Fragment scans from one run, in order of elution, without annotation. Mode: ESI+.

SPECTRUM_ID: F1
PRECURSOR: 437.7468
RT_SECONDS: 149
|质荷比|相对强度|
|---:|---:|
|412.8694|158|
|409.9209|133|
|405.8613|154|
|400.7255|140|
|390.3319|154|
|384.1597|144|
|380.2318|470|
|356.3621|142|
|330.8560|127|
|323.6663|127|
|320.8988|148|
|312.6831|231|
|312.1823|171|
|288.1823|131|
|283.1860|140|
|252.1333|356|
|244.1308|406|
|195.1133|206|
|186.1295|162|
|156.0860|204|
|155.0831|710|
|127.0868|999|
END

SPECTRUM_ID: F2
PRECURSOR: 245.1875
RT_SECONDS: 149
|质荷比|相对强度|
|---:|---:|
|234.9616|662|
|230.9264|749|
|222.9442|949|
|218.9312|737|
|205.1293|999|
|204.9296|699|
|201.9261|861|
|195.9221|562|
|191.9414|712|
|188.9787|562|
|185.9077|737|
|178.9473|712|
|176.9009|799|
|172.9093|749|
|171.9058|961|
|168.9595|587|
|164.9275|774|
|158.9734|737|
|149.0168|787|
|135.9681|599|
|102.9715|612|
|101.9525|799|
END

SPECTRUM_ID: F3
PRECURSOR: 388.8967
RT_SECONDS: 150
|质荷比|相对强度|
|---:|---:|
|376.3784|598|
|372.1548|528|
|370.8812|647|
|365.8735|478|
|363.8435|492|
|354.0778|528|
|330.8922|485|
|322.9041|471|
|312.9174|830|
|309.9221|478|
|304.3704|612|
|294.9023|999|
|292.9024|478|
|291.9095|485|
|290.8983|485|
|281.9659|549|
|263.0678|464|
|218.9623|542|
|197.9347|457|
|152.0544|471|
|150.0267|492|
|149.0232|900|
END

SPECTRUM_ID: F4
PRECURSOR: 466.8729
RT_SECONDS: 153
|质荷比|相对强度|
|---:|---:|
|428.8430|533|
|397.3304|626|
|389.8995|703|
|388.8876|719|
|382.8073|593|
|371.8843|643|
|370.8816|567|
|350.8716|525|
|349.8102|669|
|332.1388|550|
|328.0385|533|
|323.8525|542|
|307.8629|635|
|304.1031|618|
|301.9033|542|
|299.0434|533|
|290.9016|559|
|227.1088|559|
|208.1096|635|
|155.0482|550|
|136.0759|999|
|133.0621|517|
END

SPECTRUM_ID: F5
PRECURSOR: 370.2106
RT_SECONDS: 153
|质荷比|相对强度|
|---:|---:|
|360.3783|429|
|354.8867|596|
|354.6884|493|
|331.3558|544|
|324.9566|461|
|320.6835|448|
|308.9219|506|
|303.8984|461|
|300.9072|416|
|299.1982|468|
|284.8741|423|
|272.9032|416|
|268.0232|448|
|244.1670|577|
|226.1651|999|
|215.1010|416|
|206.9456|435|
|199.1043|788|
|174.0443|493|
|169.0966|500|
|129.1027|647|
|105.0601|519|
END

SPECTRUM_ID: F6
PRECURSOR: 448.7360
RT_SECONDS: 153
|质荷比|相对强度|
|---:|---:|
|442.5346|489|
|434.1346|554|
|420.7500|547|
|420.2399|467|
|416.1822|554|
|382.1573|460|
|377.8587|481|
|358.8724|503|
|349.8624|503|
|331.1602|496|
|324.0818|569|
|323.1688|481|
|312.1449|474|
|300.8633|613|
|299.7080|554|
|261.1474|853|
|253.1538|532|
|245.0762|999|
|239.1072|474|
|233.1044|532|
|152.0568|532|
|127.0894|591|
END

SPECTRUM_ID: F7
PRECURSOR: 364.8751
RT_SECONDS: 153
|质荷比|相对强度|
|---:|---:|
|341.1952|167|
|338.9059|165|
|323.2165|171|
|306.9173|131|
|297.1917|157|
|297.1651|171|
|290.8915|225|
|245.1721|175|
|244.1666|665|
|227.1037|464|
|226.1557|290|
|199.1096|999|
|186.1213|131|
|180.1115|170|
|169.0977|614|
|162.0596|132|
|147.1121|290|
|141.1011|349|
|131.0791|223|
|130.1102|168|
|129.1017|722|
|116.0715|159|
END

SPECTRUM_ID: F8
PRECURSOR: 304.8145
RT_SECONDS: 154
|质荷比|相对强度|
|---:|---:|
|300.0664|406|
|281.1211|464|
|278.9762|425|
|275.1237|432|
|270.9335|477|
|261.9650|432|
|260.9127|780|
|260.1225|503|
|258.1138|425|
|257.1172|445|
|252.0966|406|
|248.9354|541|
|244.9219|999|
|232.9768|503|
|227.8866|419|
|226.9121|458|
|226.1022|451|
|226.0633|503|
|221.0730|541|
|213.8622|438|
|157.1069|438|
|129.0993|490|
END

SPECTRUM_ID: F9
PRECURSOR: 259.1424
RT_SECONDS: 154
|质荷比|相对强度|
|---:|---:|
|254.9628|789|
|253.9422|347|
|236.9482|678|
|234.9418|458|
|220.9073|394|
|218.9348|741|
|198.9302|342|
|186.0937|358|
|183.0427|400|
|182.9915|458|
|176.0930|389|
|170.0641|573|
|164.9735|610|
|163.9654|358|
|159.0929|541|
|152.9563|358|
|134.9782|615|
|132.0825|999|
|130.0866|620|
|130.0648|405|
|129.1004|468|
|120.0877|389|
END

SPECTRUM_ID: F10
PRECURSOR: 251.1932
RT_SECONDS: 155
|质荷比|相对强度|
|---:|---:|
|243.1702|305|
|235.0195|234|
|234.9464|456|
|230.9319|248|
|226.9349|230|
|216.9284|600|
|205.0946|266|
|198.9286|406|
|197.1675|474|
|195.9114|237|
|194.9090|259|
|182.9861|248|
|180.9529|230|
|173.9997|255|
|167.9985|230|
|140.9203|223|
|134.0626|244|
|130.0580|259|
|129.1046|999|
|128.0684|349|
|120.0821|248|
|117.9975|244|
END

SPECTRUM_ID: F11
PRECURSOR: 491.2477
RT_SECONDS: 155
|质荷比|相对强度|
|---:|---:|
|479.2285|321|
|449.1953|400|
|440.7153|382|
|439.2426|534|
|424.2394|334|
|412.1909|321|
|410.2111|552|
|409.7216|487|
|408.8658|317|
|397.4812|321|
|364.1435|365|
|356.9183|317|
|345.6943|890|
|338.1979|317|
|314.9147|360|
|297.1656|895|
|243.1338|326|
|240.1252|573|
|227.1277|326|
|212.1369|447|
|197.1040|330|
|173.0926|999|
END

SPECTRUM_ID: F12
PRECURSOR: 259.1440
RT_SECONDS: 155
|质荷比|相对强度|
|---:|---:|
|256.9544|372|
|254.9571|369|
|244.1691|623|
|242.9261|251|
|240.1424|264|
|236.9462|343|
|234.9363|271|
|230.9248|666|
|218.9410|398|
|200.9286|503|
|196.0197|229|
|175.0566|238|
|170.0618|999|
|161.1008|242|
|159.0949|839|
|157.0981|362|
|144.0765|366|
|142.9862|271|
|132.0798|849|
|130.0851|229|
|130.0659|382|
|110.0722|248|
END

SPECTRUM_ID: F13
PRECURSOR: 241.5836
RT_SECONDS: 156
|质荷比|相对强度|
|---:|---:|
|239.9389|458|
|236.2568|496|
|222.9352|639|
|220.9428|654|
|220.0562|481|
|208.9373|496|
|206.9276|443|
|192.9583|443|
|191.9368|451|
|183.9512|556|
|183.0831|496|
|183.0242|481|
|177.0757|999|
|170.9235|579|
|169.9440|458|
|154.0635|458|
|152.9293|451|
|140.0855|473|
|136.9432|511|
|130.0467|488|
|115.9771|751|
|110.0715|421|
END

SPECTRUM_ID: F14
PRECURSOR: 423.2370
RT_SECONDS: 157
|质荷比|相对强度|
|---:|---:|
|391.2564|268|
|381.0843|265|
|364.8844|261|
|361.4029|265|
|331.2220|261|
|326.6800|444|
|326.1888|999|
|321.3789|272|
|310.1509|414|
|303.1529|253|
|302.9866|268|
|297.1158|298|
|295.1978|336|
|293.8725|253|
|289.8707|310|
|286.9977|283|
|278.1657|257|
|255.1360|261|
|237.1261|280|
|218.1473|306|
|129.1037|294|
|126.0538|377|
END

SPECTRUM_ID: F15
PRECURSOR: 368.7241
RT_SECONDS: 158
|质荷比|相对强度|
|---:|---:|
|358.2190|101|
|349.2298|109|
|323.2100|149|
|279.1877|151|
|269.2000|149|
|264.1211|96|
|254.1510|115|
|244.1670|348|
|235.1556|116|
|227.1566|169|
|227.1029|231|
|226.1565|449|
|199.1098|141|
|187.1093|117|
|169.0952|137|
|141.1046|158|
|136.0772|110|
|131.0802|114|
|130.1063|118|
|129.1029|999|
|120.0861|154|
|110.0731|112|
END

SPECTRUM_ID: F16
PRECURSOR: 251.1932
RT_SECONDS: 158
|质荷比|相对强度|
|---:|---:|
|242.9416|349|
|234.9429|582|
|232.9342|306|
|230.9238|301|
|223.0422|335|
|216.9329|606|
|198.1711|340|
|191.9408|306|
|188.9650|301|
|186.1088|330|
|180.9190|344|
|175.1146|315|
|173.9288|310|
|169.9881|388|
|167.0120|330|
|165.9367|301|
|162.9386|500|
|147.1139|514|
|130.1080|306|
|130.0883|349|
|129.1033|999|
|124.0797|330|
END

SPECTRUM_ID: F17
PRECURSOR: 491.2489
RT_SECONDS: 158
|质荷比|相对强度|
|---:|---:|
|469.3102|335|
|456.2968|344|
|441.2209|335|
|439.1791|378|
|438.9414|373|
|429.6511|335|
|426.8300|430|
|405.8653|349|
|400.0007|425|
|359.1517|387|
|345.6892|497|
|323.2137|693|
|266.1316|406|
|261.1476|425|
|243.1353|999|
|239.1503|344|
|230.1171|918|
|214.1340|464|
|173.0910|540|
|155.0838|392|
|141.1049|335|
|129.1023|540|
END

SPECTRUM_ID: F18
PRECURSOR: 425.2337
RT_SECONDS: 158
|质荷比|相对强度|
|---:|---:|
|423.1798|377|
|409.9692|393|
|409.7154|388|
|401.2436|382|
|374.7179|540|
|365.8887|420|
|356.7943|437|
|351.1105|393|
|345.0065|442|
|341.1916|448|
|338.8974|388|
|327.6997|393|
|326.1898|999|
|324.1570|448|
|314.7770|480|
|308.9149|399|
|297.1741|388|
|292.3597|399|
|244.1311|530|
|228.0696|371|
|226.1202|557|
|124.0863|404|
END

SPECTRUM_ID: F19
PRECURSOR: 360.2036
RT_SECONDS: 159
|质荷比|相对强度|
|---:|---:|
|326.1919|136|
|316.2113|215|
|302.0916|177|
|285.1161|165|
|284.1544|149|
|274.8926|168|
|259.1829|182|
|245.1730|150|
|244.1685|999|
|244.1288|131|
|242.1450|155|
|226.1534|147|
|213.0883|190|
|186.1285|152|
|185.0946|505|
|180.1126|206|
|169.1009|185|
|147.1129|272|
|141.1024|253|
|131.0858|179|
|129.1025|510|
|110.0746|245|
END

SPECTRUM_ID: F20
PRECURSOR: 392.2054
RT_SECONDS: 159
|质荷比|相对强度|
|---:|---:|
|373.1880|294|
|372.8962|339|
|360.1856|474|
|355.1853|335|
|338.1464|774|
|335.8232|332|
|312.9142|321|
|307.1641|297|
|294.9042|557|
|294.1694|398|
|281.1273|408|
|267.1135|377|
|263.1119|356|
|253.1302|370|
|249.0953|363|
|217.0790|342|
|201.1256|380|
|169.0585|536|
|149.0262|404|
|133.0615|999|
|129.1039|570|
|129.0681|315|
END

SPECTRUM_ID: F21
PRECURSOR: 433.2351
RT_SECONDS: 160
|质荷比|相对强度|
|---:|---:|
|421.9184|422|
|389.8445|422|
|386.2533|405|
|381.6858|505|
|372.0588|433|
|361.1230|450|
|356.3583|439|
|346.6683|472|
|346.0831|416|
|341.1874|511|
|336.8828|505|
|331.2181|488|
|265.1213|672|
|240.1393|583|
|229.1255|505|
|203.1043|588|
|199.1810|444|
|195.0790|699|
|173.1018|405|
|166.0515|633|
|129.1016|999|
|101.0699|560|
END

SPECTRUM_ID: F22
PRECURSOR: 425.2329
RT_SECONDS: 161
|质荷比|相对强度|
|---:|---:|
|398.4896|318|
|397.8463|336|
|384.8759|322|
|378.1760|322|
|374.7172|364|
|374.2579|345|
|362.1978|383|
|359.1854|331|
|356.7228|392|
|354.6922|373|
|349.2372|318|
|341.1862|415|
|333.1862|322|
|325.1924|350|
|299.9044|327|
|299.8423|313|
|293.1906|406|
|261.0477|318|
|244.1350|322|
|217.0845|495|
|203.1023|439|
|129.1009|999|
END

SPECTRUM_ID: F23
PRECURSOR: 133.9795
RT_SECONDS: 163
|质荷比|相对强度|
|---:|---:|
|133.9784|686|
|131.8481|291|
|125.9756|340|
|124.9769|77|
|121.0896|818|
|116.9320|999|
|115.9778|335|
|106.9652|390|
|98.9602|154|
|97.9905|214|
|97.9570|373|
|94.0532|121|
|88.9525|384|
END

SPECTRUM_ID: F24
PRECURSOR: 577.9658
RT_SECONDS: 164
|质荷比|相对强度|
|---:|---:|
|576.2433|139|
|568.8950|119|
|559.9681|162|
|558.9494|129|
|537.3738|120|
|526.6020|120|
|488.2794|123|
|487.7713|139|
|487.2706|310|
|463.2398|140|
|439.2445|132|
|438.7538|147|
|437.7289|116|
|391.2368|116|
|390.2198|139|
|380.1956|109|
|252.1381|155|
|252.1102|129|
|156.0828|120|
|155.0818|629|
|129.1020|118|
|127.0867|999|
END

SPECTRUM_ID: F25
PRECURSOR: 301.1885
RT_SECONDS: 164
|质荷比|相对强度|
|---:|---:|
|289.1291|183|
|281.1044|185|
|272.1372|363|
|257.1236|198|
|255.1100|185|
|245.0898|188|
|237.0375|193|
|226.1261|176|
|217.0552|190|
|216.1121|180|
|209.0985|178|
|201.1246|223|
|200.1466|178|
|185.0879|228|
|181.0609|193|
|136.0777|307|
|129.1023|999|
|127.1219|265|
|127.0883|185|
|120.0831|297|
|119.0527|282|
|110.0736|193|
END

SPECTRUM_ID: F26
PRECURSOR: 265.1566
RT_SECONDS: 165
|质荷比|相对强度|
|---:|---:|
|254.0532|241|
|236.9453|421|
|234.9531|241|
|218.9340|265|
|217.1344|238|
|217.0142|211|
|215.1477|238|
|212.9000|214|
|212.0268|211|
|189.0526|221|
|180.9440|221|
|164.0689|211|
|163.0594|214|
|160.9948|251|
|156.0112|269|
|153.1091|231|
|138.1068|214|
|134.9420|224|
|120.0818|999|
|112.0872|330|
|110.0726|224|
|107.0492|364|
END

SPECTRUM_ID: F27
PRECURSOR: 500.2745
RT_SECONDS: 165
|质荷比|相对强度|
|---:|---:|
|447.9687|156|
|387.1974|154|
|380.2280|212|
|379.7024|168|
|370.1854|320|
|369.1771|303|
|348.7167|183|
|345.0952|156|
|243.1335|343|
|240.1648|158|
|240.1344|999|
|225.1247|162|
|223.1367|164|
|197.1300|274|
|186.0925|201|
|155.0824|187|
|139.0862|336|
|136.0751|212|
|131.0795|175|
|129.1024|816|
|127.0860|181|
|110.0703|212|
END

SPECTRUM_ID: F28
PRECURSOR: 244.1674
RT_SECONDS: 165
|质荷比|相对强度|
|---:|---:|
|237.0590|187|
|236.9456|190|
|231.0518|179|
|209.9310|173|
|209.0946|282|
|203.9135|220|
|199.1192|187|
|199.0798|212|
|185.9025|190|
|182.1579|201|
|170.0711|220|
|166.1028|176|
|154.9169|223|
|152.0666|170|
|143.0883|190|
|141.1049|170|
|132.1004|455|
|129.1032|999|
|128.1134|181|
|120.9932|190|
|113.0670|184|
|107.0523|170|
END

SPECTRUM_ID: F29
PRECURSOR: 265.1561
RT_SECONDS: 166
|质荷比|相对强度|
|---:|---:|
|259.9588|307|
|239.9574|317|
|236.9493|317|
|209.8993|418|
|200.9293|552|
|188.0457|322|
|183.9971|317|
|180.1035|317|
|175.0989|346|
|155.0507|557|
|148.9536|298|
|140.0408|346|
|139.0514|307|
|136.0795|509|
|136.0099|303|
|130.0888|447|
|129.1024|528|
|124.0863|298|
|120.0812|999|
|116.0718|327|
|110.0740|577|
|109.9963|394|
END

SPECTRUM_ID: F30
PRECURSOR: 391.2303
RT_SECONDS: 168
|质荷比|相对强度|
|---:|---:|
|354.8904|285|
|318.1404|346|
|286.6842|273|
|285.1261|322|
|272.0669|273|
|256.1318|279|
|244.1330|331|
|217.0831|352|
|213.1601|300|
|205.1181|355|
|201.1216|411|
|185.1674|892|
|185.1299|362|
|185.0906|359|
|173.1302|999|
|169.1023|362|
|149.0228|408|
|147.1127|395|
|130.0862|337|
|130.0512|276|
|129.1016|607|
|110.0718|337|
END

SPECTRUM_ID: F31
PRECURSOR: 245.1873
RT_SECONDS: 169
|质荷比|相对强度|
|---:|---:|
|212.1472|505|
|201.9431|404|
|201.1181|392|
|196.9235|494|
|183.0831|404|
|176.9006|399|
|169.0350|392|
|167.0815|458|
|163.0748|392|
|142.0901|380|
|141.1026|399|
|140.0803|416|
|130.0867|446|
|130.0194|363|
|129.1033|934|
|128.0008|380|
|120.0815|785|
|119.0462|636|
|118.0667|428|
|115.0895|357|
|113.1051|369|
|103.0547|999|
END

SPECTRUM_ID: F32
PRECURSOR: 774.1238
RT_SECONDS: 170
|质荷比|相对强度|
|---:|---:|
|772.2667|508|
|751.8297|561|
|751.3223|999|
|727.3504|552|
|721.7736|526|
|707.5471|543|
|694.8832|701|
|670.4910|517|
|667.3769|517|
|649.6962|596|
|627.0641|526|
|605.9399|587|
|604.2755|570|
|587.2304|648|
|526.2672|561|
|489.0418|526|
|378.1644|552|
|345.2542|579|
|322.7325|526|
|244.1346|780|
|205.1003|543|
|126.0583|561|
END

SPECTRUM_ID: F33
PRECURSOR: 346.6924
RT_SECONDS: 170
|质荷比|相对强度|
|---:|---:|
|327.1955|234|
|321.1642|240|
|305.7121|229|
|303.1477|999|
|284.8775|334|
|278.0828|234|
|268.1405|234|
|255.1392|223|
|254.1611|357|
|244.1653|284|
|219.1342|399|
|213.0824|231|
|209.0965|229|
|201.1245|712|
|187.1095|554|
|183.0831|287|
|147.1136|220|
|136.0787|679|
|132.1004|226|
|129.1016|413|
|120.0581|340|
|118.0869|313|
END

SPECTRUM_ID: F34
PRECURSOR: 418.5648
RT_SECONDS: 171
|质荷比|相对强度|
|---:|---:|
|411.2315|245|
|398.2354|286|
|360.1819|258|
|299.2189|263|
|240.1393|294|
|239.1565|253|
|233.1185|340|
|230.1493|258|
|221.7719|230|
|217.0838|258|
|215.1418|386|
|189.0874|271|
|187.0715|225|
|186.1278|248|
|159.1114|273|
|159.0759|261|
|143.1189|999|
|141.0647|250|
|136.0764|434|
|130.0729|299|
|129.1008|861|
|118.0873|322|
END

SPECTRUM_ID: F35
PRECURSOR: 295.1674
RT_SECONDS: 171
|质荷比|相对强度|
|---:|---:|
|278.9064|666|
|256.8938|393|
|253.1594|475|
|213.8855|442|
|212.0500|388|
|199.0458|399|
|195.0846|590|
|178.0894|442|
|176.9365|508|
|159.0974|382|
|158.0688|453|
|155.1201|393|
|153.1041|764|
|137.0796|999|
|136.0748|928|
|134.9295|382|
|132.9289|382|
|129.1043|562|
|120.0805|530|
|119.0507|491|
|110.0701|611|
|91.0530|568|
END

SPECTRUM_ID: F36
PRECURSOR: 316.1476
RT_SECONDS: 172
|质荷比|相对强度|
|---:|---:|
|309.1053|362|
|308.0995|909|
|304.1066|332|
|297.9235|279|
|274.9553|305|
|267.9142|287|
|263.0767|388|
|262.1518|283|
|253.0959|611|
|242.1667|279|
|237.0682|328|
|235.0867|354|
|214.2000|339|
|207.1404|358|
|173.1318|573|
|167.0852|475|
|136.0764|366|
|129.1021|999|
|120.0809|742|
|114.0574|271|
|111.0823|298|
|110.0711|758|
END

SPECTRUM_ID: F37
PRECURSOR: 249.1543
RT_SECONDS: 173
|质荷比|相对强度|
|---:|---:|
|217.9299|244|
|215.1272|262|
|212.9401|446|
|210.0966|241|
|200.9319|244|
|199.1725|226|
|198.1066|223|
|194.0778|248|
|191.9423|442|
|185.1652|316|
|162.9341|341|
|152.0813|248|
|148.0030|251|
|135.1015|255|
|129.1026|999|
|128.0751|255|
|124.9902|284|
|124.0863|223|
|120.0537|234|
|115.9634|237|
|113.0691|237|
|110.0694|647|
END

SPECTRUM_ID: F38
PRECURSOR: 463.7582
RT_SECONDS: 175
|质荷比|相对强度|
|---:|---:|
|444.5255|295|
|394.4634|320|
|388.9015|352|
|385.0222|280|
|355.7237|298|
|347.3987|288|
|326.1683|367|
|308.1738|277|
|243.1376|385|
|237.1227|349|
|233.1538|316|
|231.1112|417|
|217.1174|992|
|216.1436|313|
|215.1408|999|
|187.1501|356|
|185.1272|277|
|157.1319|352|
|136.0754|392|
|132.1019|428|
|129.1030|639|
|120.0811|424|
END

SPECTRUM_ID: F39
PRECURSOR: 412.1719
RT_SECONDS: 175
|质荷比|相对强度|
|---:|---:|
|397.2055|477|
|391.8787|329|
|385.1651|329|
|379.6791|325|
|370.8828|999|
|361.1305|354|
|354.1190|350|
|330.9574|333|
|258.1452|366|
|256.1416|419|
|239.1380|337|
|215.1446|522|
|214.1039|325|
|201.1257|428|
|193.0966|312|
|170.0595|798|
|147.1134|362|
|132.0822|452|
|129.1023|592|
|120.0646|493|
|115.0885|428|
|102.0567|535|
END

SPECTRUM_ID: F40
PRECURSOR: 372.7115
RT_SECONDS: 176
|质荷比|相对强度|
|---:|---:|
|366.1799|283|
|354.8843|400|
|281.7287|255|
|277.1543|344|
|273.1301|378|
|253.1677|310|
|251.1481|467|
|231.1746|452|
|229.1552|535|
|209.1031|258|
|203.0683|412|
|202.1261|338|
|187.1392|314|
|175.0752|599|
|173.1288|670|
|167.0866|341|
|166.0627|329|
|157.0572|270|
|136.0911|307|
|129.1039|999|
|120.0787|366|
|110.0733|317|
END

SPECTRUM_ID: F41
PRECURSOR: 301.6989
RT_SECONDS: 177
|质荷比|相对强度|
|---:|---:|
|282.9158|222|
|251.1485|289|
|244.9216|292|
|230.9338|324|
|215.0893|250|
|214.1286|697|
|207.1490|235|
|204.1096|247|
|199.0742|257|
|197.1019|764|
|186.1197|296|
|185.1316|376|
|173.1330|447|
|172.9486|254|
|136.0778|315|
|132.1019|235|
|130.0854|241|
|129.1046|636|
|127.0860|360|
|120.0829|999|
|113.0724|392|
|110.0687|305|
END

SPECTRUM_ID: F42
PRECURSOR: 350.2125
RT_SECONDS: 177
|质荷比|相对强度|
|---:|---:|
|339.2264|176|
|310.7891|181|
|289.1122|176|
|279.1125|179|
|274.1177|195|
|262.9355|205|
|245.1709|169|
|233.0927|179|
|227.1138|521|
|205.1459|171|
|193.0522|451|
|192.0490|314|
|183.1181|517|
|174.0558|676|
|164.0493|246|
|160.0430|391|
|155.0780|287|
|146.0589|251|
|136.0749|222|
|129.1034|475|
|120.0822|210|
|106.0651|999|
END

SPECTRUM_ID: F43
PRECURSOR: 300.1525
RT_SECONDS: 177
|质荷比|相对强度|
|---:|---:|
|259.1521|108|
|255.1261|87|
|243.1154|88|
|239.1184|155|
|226.1349|166|
|214.1318|518|
|209.1055|96|
|198.1056|152|
|197.1043|642|
|182.0798|214|
|165.0988|98|
|165.0563|342|
|153.1105|119|
|147.0443|154|
|136.0763|999|
|130.0908|90|
|129.1021|284|
|127.0862|117|
|123.0437|237|
|120.0810|621|
|119.0511|110|
|103.0564|135|
END

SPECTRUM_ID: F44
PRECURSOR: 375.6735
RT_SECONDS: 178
|质荷比|相对强度|
|---:|---:|
|369.7314|104|
|367.2109|99|
|350.1645|96|
|349.1648|96|
|334.1476|103|
|296.0978|111|
|290.7591|104|
|267.1349|110|
|260.1994|144|
|240.1373|127|
|215.1435|115|
|203.0682|100|
|185.0574|98|
|159.1215|103|
|157.0895|100|
|143.1121|96|
|143.0400|95|
|139.0557|95|
|129.1021|999|
|120.0800|243|
|110.0701|152|
|102.0557|174|
END

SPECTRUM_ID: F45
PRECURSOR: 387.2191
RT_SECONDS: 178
|质荷比|相对强度|
|---:|---:|
|368.1906|429|
|363.2174|435|
|357.1842|429|
|341.2070|435|
|338.1028|447|
|334.4059|564|
|327.6637|454|
|316.6618|435|
|291.1438|429|
|290.0792|472|
|286.1402|454|
|250.1601|545|
|226.1234|472|
|214.1359|429|
|193.1408|429|
|184.0940|466|
|171.0797|496|
|157.1379|552|
|152.9859|478|
|143.0621|454|
|129.1038|693|
|110.0693|999|
END

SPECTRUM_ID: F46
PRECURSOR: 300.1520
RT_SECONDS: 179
|质荷比|相对强度|
|---:|---:|
|298.3383|268|
|289.1171|280|
|285.2270|332|
|283.9042|285|
|279.9077|268|
|255.1488|268|
|242.9483|285|
|233.1287|289|
|226.1321|412|
|210.9241|310|
|197.1024|480|
|176.1115|293|
|166.0592|459|
|165.0548|272|
|153.1174|349|
|136.0753|634|
|129.1027|306|
|120.0812|999|
|119.0501|306|
|110.0673|425|
|100.0760|293|
|97.0863|391|
END

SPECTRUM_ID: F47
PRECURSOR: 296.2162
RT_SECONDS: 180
|质荷比|相对强度|
|---:|---:|
|296.2125|364|
|267.1963|221|
|261.9424|225|
|259.8786|215|
|258.1961|273|
|247.1109|260|
|238.1794|225|
|211.1120|218|
|207.0590|211|
|196.0420|215|
|174.1494|312|
|169.0527|199|
|158.1183|999|
|151.1477|208|
|143.0597|218|
|136.0768|205|
|129.1013|299|
|123.1197|257|
|120.0886|371|
|117.9975|202|
|116.1048|228|
|116.0693|339|
END

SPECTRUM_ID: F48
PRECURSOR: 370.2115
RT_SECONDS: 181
|质荷比|相对强度|
|---:|---:|
|367.7412|288|
|315.1832|329|
|315.1364|284|
|285.0623|329|
|278.1524|552|
|272.0786|296|
|269.1844|309|
|249.1161|305|
|228.1748|292|
|227.1180|386|
|216.1384|305|
|215.1378|382|
|198.1711|280|
|187.1457|500|
|173.1255|999|
|163.0340|378|
|136.0732|382|
|129.1001|341|
|128.1089|341|
|120.0831|776|
|110.0723|638|
|103.0564|296|
END

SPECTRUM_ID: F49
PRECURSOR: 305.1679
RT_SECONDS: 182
|质荷比|相对强度|
|---:|---:|
|299.6976|176|
|278.1923|166|
|269.9196|163|
|260.9159|168|
|257.1810|171|
|246.1472|208|
|240.1177|168|
|233.1226|163|
|227.1182|316|
|226.1250|823|
|211.2480|163|
|209.0947|512|
|186.1278|168|
|184.1079|238|
|174.1343|173|
|173.1299|680|
|144.0803|246|
|134.0672|253|
|129.1024|999|
|128.1051|271|
|120.0808|572|
|110.0723|504|
END

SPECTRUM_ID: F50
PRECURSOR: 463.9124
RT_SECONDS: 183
|质荷比|相对强度|
|---:|---:|
|454.2514|419|
|424.1459|254|
|396.1479|230|
|356.1454|261|
|354.6761|374|
|354.1766|398|
|352.1990|285|
|345.1658|277|
|273.1663|228|
|267.1043|290|
|263.1399|298|
|247.1286|225|
|244.0946|285|
|228.1368|230|
|221.1056|277|
|216.0975|238|
|215.1407|999|
|187.1501|301|
|171.0744|222|
|129.1034|306|
|120.0813|254|
|110.0693|324|
END

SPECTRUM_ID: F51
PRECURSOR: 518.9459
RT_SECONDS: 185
|质荷比|相对强度|
|---:|---:|
|517.3245|202|
|516.3219|421|
|510.2246|205|
|499.2534|263|
|498.4958|253|
|487.2446|239|
|451.4990|258|
|442.4878|275|
|429.7213|195|
|389.1981|236|
|328.1574|212|
|315.1584|222|
|286.1184|212|
|240.1331|249|
|219.1367|249|
|217.1203|273|
|213.1608|227|
|201.0880|999|
|173.1282|370|
|173.0924|879|
|132.1006|426|
|129.1015|268|
END

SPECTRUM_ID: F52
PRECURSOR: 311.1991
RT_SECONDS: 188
|质荷比|相对强度|
|---:|---:|
|288.9277|228|
|266.1151|331|
|256.1664|334|
|241.1118|184|
|238.0805|184|
|235.1192|314|
|209.1039|245|
|203.0674|186|
|201.1378|184|
|183.1504|217|
|182.0451|189|
|181.1062|184|
|169.1018|209|
|168.1043|231|
|166.0624|406|
|157.1380|198|
|155.0829|312|
|136.0763|565|
|129.1042|999|
|120.0809|468|
|119.0571|184|
|111.0949|223|
END

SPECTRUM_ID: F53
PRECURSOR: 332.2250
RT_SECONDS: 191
|质荷比|相对强度|
|---:|---:|
|332.2251|802|
|327.1703|122|
|291.1841|133|
|290.1742|755|
|260.9223|115|
|257.1076|112|
|245.1047|211|
|240.9233|134|
|226.1022|110|
|215.0338|110|
|178.0740|119|
|173.1276|195|
|167.0146|131|
|166.1593|999|
|152.1430|162|
|136.0745|197|
|128.1073|159|
|124.1130|637|
|120.0815|194|
|110.0736|181|
|107.0544|115|
|92.0585|112|
END

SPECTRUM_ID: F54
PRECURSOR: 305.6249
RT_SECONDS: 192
|质荷比|相对强度|
|---:|---:|
|299.0903|864|
|292.0841|663|
|285.1116|749|
|280.7908|807|
|270.1420|778|
|267.1076|720|
|257.8996|749|
|253.0676|634|
|227.1268|624|
|199.0911|663|
|199.0462|624|
|196.0587|663|
|184.0727|836|
|170.1802|624|
|143.1168|672|
|138.0250|682|
|130.0634|989|
|129.1019|999|
|120.0850|644|
|117.0827|624|
|115.0906|768|
|102.0567|634|
END

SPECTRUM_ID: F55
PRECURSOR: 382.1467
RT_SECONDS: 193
|质荷比|相对强度|
|---:|---:|
|285.1274|313|
|259.0739|251|
|247.0770|246|
|233.0942|187|
|217.0709|273|
|216.0669|196|
|213.0677|317|
|206.0833|306|
|201.0672|628|
|200.0399|328|
|197.1078|145|
|187.0544|432|
|178.0882|839|
|173.0712|385|
|160.0447|620|
|146.0629|192|
|127.0505|406|
|120.0812|231|
|118.0650|281|
|115.0228|166|
|114.0377|442|
|106.0652|999|
END

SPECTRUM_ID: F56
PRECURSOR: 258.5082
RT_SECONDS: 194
|质荷比|相对强度|
|---:|---:|
|254.9593|999|
|253.1647|439|
|242.1822|323|
|239.9882|352|
|236.9508|951|
|234.9433|376|
|228.0685|376|
|224.9456|348|
|218.9435|536|
|216.9585|319|
|212.1191|333|
|191.9368|372|
|182.1713|333|
|170.1205|323|
|147.0506|348|
|135.9379|323|
|130.1125|338|
|129.1052|319|
|121.0852|333|
|120.0820|825|
|115.9698|338|
|103.0604|338|
END

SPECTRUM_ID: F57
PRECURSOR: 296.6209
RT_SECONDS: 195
|质荷比|相对强度|
|---:|---:|
|279.9044|188|
|278.9133|263|
|272.1410|206|
|263.0968|206|
|245.1303|284|
|232.9282|215|
|231.0851|185|
|227.0129|188|
|226.0483|191|
|223.9318|212|
|222.0892|188|
|212.7751|224|
|211.0571|206|
|194.0825|242|
|167.0660|197|
|166.0643|188|
|156.0784|206|
|151.0596|182|
|130.0671|254|
|129.1065|224|
|120.0826|999|
|99.9844|188|
END

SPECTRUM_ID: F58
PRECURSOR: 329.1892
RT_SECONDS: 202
|质荷比|相对强度|
|---:|---:|
|308.0981|521|
|306.1612|345|
|290.8983|335|
|290.0965|399|
|289.0986|330|
|278.0927|356|
|265.1313|367|
|264.1017|340|
|258.1106|319|
|239.9481|420|
|235.1172|361|
|216.9467|361|
|210.1012|441|
|209.1762|319|
|199.1725|319|
|198.0786|367|
|190.0582|579|
|183.0669|340|
|177.0318|356|
|170.0504|361|
|136.0767|345|
|110.0722|999|
END

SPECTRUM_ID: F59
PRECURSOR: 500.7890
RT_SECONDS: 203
|质荷比|相对强度|
|---:|---:|
|486.2691|248|
|426.2403|243|
|412.2456|170|
|385.7114|296|
|382.2066|157|
|378.2540|150|
|376.7056|221|
|349.7369|199|
|342.2115|169|
|329.1696|164|
|306.6802|170|
|246.1078|183|
|229.1525|156|
|229.1138|160|
|217.0779|208|
|216.1431|221|
|215.1404|999|
|201.1266|283|
|173.1291|889|
|159.0778|435|
|132.1039|206|
|131.0833|440|
END

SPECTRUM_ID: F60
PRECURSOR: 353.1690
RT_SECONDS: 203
|质荷比|相对强度|
|---:|---:|
|344.1478|304|
|328.0349|379|
|312.9145|355|
|310.0244|450|
|309.9371|316|
|304.0233|284|
|294.9025|320|
|287.9087|272|
|276.0421|304|
|272.1344|269|
|259.1362|276|
|252.1471|280|
|247.1004|320|
|246.1847|367|
|239.1288|296|
|219.9146|316|
|207.0945|269|
|175.1277|269|
|160.0413|320|
|129.1034|387|
|120.0819|999|
|118.0840|272|
END

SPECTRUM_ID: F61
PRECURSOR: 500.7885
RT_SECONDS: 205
|质荷比|相对强度|
|---:|---:|
|496.1843|298|
|410.8361|294|
|378.2495|290|
|377.6576|313|
|366.1781|411|
|349.7364|494|
|342.2216|456|
|297.1089|294|
|259.1797|305|
|256.0791|287|
|215.1390|999|
|201.1247|441|
|200.1421|385|
|189.0909|302|
|186.1224|298|
|177.1076|456|
|173.1281|637|
|171.1161|294|
|136.0725|339|
|129.1010|445|
|120.0791|347|
|116.0708|426|
END

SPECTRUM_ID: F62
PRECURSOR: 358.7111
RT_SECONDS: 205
|质荷比|相对强度|
|---:|---:|
|338.9070|131|
|330.0059|133|
|328.8933|139|
|326.1689|144|
|321.8357|135|
|316.1485|187|
|288.1485|139|
|277.1046|150|
|271.1052|135|
|263.1364|161|
|259.1616|184|
|254.1600|414|
|237.1354|272|
|223.1611|129|
|215.1389|180|
|195.1123|172|
|185.1166|169|
|174.1328|169|
|173.1299|999|
|156.0088|146|
|120.0832|212|
|100.0481|139|
END

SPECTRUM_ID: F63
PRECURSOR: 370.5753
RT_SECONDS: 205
|质荷比|相对强度|
|---:|---:|
|368.1698|390|
|358.3712|385|
|356.2852|450|
|308.0445|380|
|291.9005|380|
|284.1222|529|
|281.0877|475|
|271.1963|445|
|270.1942|699|
|264.8688|365|
|254.1103|365|
|235.1192|999|
|196.1256|410|
|188.0770|549|
|158.1351|544|
|157.1337|744|
|151.9906|370|
|130.0637|509|
|129.1054|559|
|120.0826|739|
|114.0893|380|
|110.0743|579|
END

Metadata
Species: Homo sapiens
Instrument: maXis
Material: sputum
Method: maXis qTOF, positive mode
Clinical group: cystic fibrosis
Extract: ethyl acetate then methanol
Data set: 4y longitudinal
